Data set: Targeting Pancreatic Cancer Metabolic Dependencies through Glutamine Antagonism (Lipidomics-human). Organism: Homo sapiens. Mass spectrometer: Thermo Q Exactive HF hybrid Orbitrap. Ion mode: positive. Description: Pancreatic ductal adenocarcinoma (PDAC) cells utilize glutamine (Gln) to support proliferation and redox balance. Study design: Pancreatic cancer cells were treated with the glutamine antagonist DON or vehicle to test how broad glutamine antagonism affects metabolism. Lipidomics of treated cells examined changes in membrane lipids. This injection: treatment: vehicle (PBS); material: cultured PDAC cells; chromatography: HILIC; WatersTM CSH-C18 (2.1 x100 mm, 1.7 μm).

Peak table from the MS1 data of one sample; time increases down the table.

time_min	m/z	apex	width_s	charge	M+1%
19.53	121.5169	2.8e4	25	-	-
19.56	139.0486	2.2e4	14	-	-
19.58	97.9746	3.4e4	17	-	-
19.58	123.0163	2.7e4	18	-	-
19.65	77.7465	2.1e4	17	-	-
19.67	121.4737	2.8e4	14	-	-
19.67	77.7690	2.3e4	15	-	-
19.72	252.1628	8.6e4	24	-	-
19.72	128.0708	2.8e4	54	-	-
19.79	121.4961	2.0e4	14	-	-
19.91	204.9010	7.6e4	471	-	-
19.91	97.9742	3.4e4	33	-	-
19.91	123.0157	2.9e4	33	-	-
19.91	212.0388	2.9e4	33	-	-
19.91	138.9883	2.8e4	49	-	-
19.91	121.5171	2.6e4	26	-	-
19.91	77.7678	2.2e4	8	-	-
19.93	247.9602	4.0e4	501	-	-
19.93	121.4721	2.5e4	7	-	-
19.95	337.8983	8.2e4	19	-	-
19.95	77.7447	2.0e4	19	-	-
19.97	121.4728	2.4e4	12	-	-
20.00	123.0657	2.5e4	19	-	-
20.04	97.9746	3.2e4	11	-	-
20.04	212.0405	2.7e4	28	-	-
20.09	77.7680	2.2e4	17	-	-
20.18	77.7457	2.1e4	17	-	-
20.21	121.4736	2.7e4	8	-	-
20.23	138.9891	2.7e4	15	-	-
20.23	121.4953	2.0e4	33	-	-
20.23	296.8514	2.0e4	220	-	-
20.32	121.5179	2.8e4	22	-	-
20.32	77.7453	2.4e4	19	-	-
20.34	185.0829	3.2e4	15	-	-
20.37	77.7668	2.1e4	6	-	-
20.39	185.1724	5.6e4	17	-	-
20.39	167.1037	3.1e4	21	-	-
20.39	123.0650	2.9e4	28	-	-
20.39	212.1507	2.9e4	28	-	-
20.39	121.5153	2.8e4	17	-	-
20.39	139.0475	2.8e4	26	-	-
20.39	121.4713	2.7e4	10	-	-
20.39	122.0847	2.4e4	26	-	-
20.41	229.1170	3.7e4	23	-	-
20.41	77.7677	2.4e4	18	-	-
20.44	184.1304	5.1e4	21	-	-
20.44	123.0163	2.9e4	35	-	-
20.48	97.9741	3.4e4	25	-	-
20.48	121.5163	2.7e4	12	-	-
20.51	188.9234	4.2e4	224	-	-
20.51	77.7683	2.4e4	19	-	-
20.51	264.1002	2.3e4	23	-	-
20.53	212.0387	3.1e4	23	-	-
20.53	121.4725	2.8e4	10	-	-
20.53	144.9503	2.0e4	23	-	-
20.55	185.1738	3.6e4	17	-	-
20.55	120.0951	2.1e4	39	-	-
20.57	121.4709	2.6e4	5	-	-
20.60	138.1055	4.3e4	36	-	-
20.60	121.4927	1.9e4	12	-	-
20.69	123.0657	2.4e4	39	-	-
20.71	136.1028	6.7e4	37	-	-
20.71	121.4707	2.7e4	25	-	-
20.71	321.9003	2.6e4	483	-	-
20.71	157.9795	2.6e4	466	-	-
20.73	83.0153	2.6e4	459	-	-
20.76	114.9555	2.7e4	149	-	-
20.85	125.9537	1.3e5	829	-	-
20.87	77.7666	2.2e4	15	-	-
20.97	139.0482	2.3e4	20	-	-
20.97	77.7436	2.2e4	7	-	-
20.99	143.0485	4.7e4	579	-	-
21.04	121.5154	2.6e4	32	-	-
21.04	121.4710	2.5e4	24	-	-
21.06	130.9666	2.7e4	186	-	-
21.08	154.9479	4.6e4	430	-	-
21.08	97.9746	3.4e4	24	-	-
21.08	123.0162	2.9e4	24	-	-
21.13	145.9856	5.6e4	625	-	-
21.15	77.7666	2.2e4	18	-	-
21.15	145.0134	2.1e4	40	-	-
21.15	179.0351	1.9e4	12	-	-
21.22	98.0090	3.2e4	18	-	-
21.22	212.1497	2.8e4	18	-	-
21.27	77.7443	2.1e4	26	-	-
21.34	212.0406	2.2e4	21	-	-
21.34	121.4939	2.0e4	22	-	-
21.36	77.7670	2.1e4	6	-	-
21.40	121.5160	2.4e4	23	-	-
21.43	142.0518	4.1e4	587	-	-
21.47	121.4718	2.6e4	23	-	-
21.52	212.0389	2.9e4	10	-	-
21.52	123.0160	2.9e4	58	-	-
21.52	138.9886	2.9e4	60	-	-
21.52	229.9499	2.5e4	145	-	-
21.52	144.9504	2.0e4	24	-	-
21.57	121.5173	2.6e4	10	-	-
21.63	212.0404	2.6e4	17	-	-
21.70	189.1792	5.8e4	192	-	-
21.70	121.5159	2.7e4	11	-	-
